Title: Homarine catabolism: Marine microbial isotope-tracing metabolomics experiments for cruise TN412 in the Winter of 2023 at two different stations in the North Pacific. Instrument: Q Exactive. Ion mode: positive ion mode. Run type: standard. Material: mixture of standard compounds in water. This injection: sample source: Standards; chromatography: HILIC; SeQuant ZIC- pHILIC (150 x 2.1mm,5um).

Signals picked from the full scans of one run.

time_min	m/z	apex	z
0.04	91.055	1.5e6	-
0.06	95.050	1.2e6	-
0.06	77.039	1.1e6	1
0.06	121.065	3.7e5	-
0.07	158.027	9.1e6	1
0.07	141.000	2.8e6	-
0.07	105.045	3.8e5	-
0.09	84.056	3.2e6	-
0.09	99.056	1.9e6	-
0.09	85.040	1.7e6	-
0.09	100.064	1.1e6	-
0.09	212.074	7.4e5	-
0.09	84.045	6.1e5	-
0.09	72.045	4.1e5	-
0.09	123.079	3.8e5	-
0.10	231.116	4.4e6	1
0.10	60.045	1.9e6	-
0.10	83.061	1.4e6	-
0.10	74.061	1.2e6	-
0.10	61.040	6.9e5	-
0.12	88.076	2.3e6	1
0.12	111.092	2.0e6	-
0.12	236.072	3.9e5	-
0.12	132.102	3.6e5	-
0.14	128.954	4.5e7	-
0.14	74.097	2.1e6	-
0.14	72.081	1.2e6	-
0.14	309.041	7.0e5	-
0.14	402.883	6.2e5	-
0.14	367.094	6.0e5	-
0.14	446.847	5.1e5	-
0.14	526.884	4.6e5	-
0.14	424.865	3.7e5	-
0.15	85.077	7.9e5	-
0.15	118.087	7.3e5	-
0.15	339.264	4.6e5	-
0.17	284.197	5.1e5	-
0.17	380.901	5.0e5	-
0.17	212.936	4.5e5	-
0.25	72.081	7.1e5	-
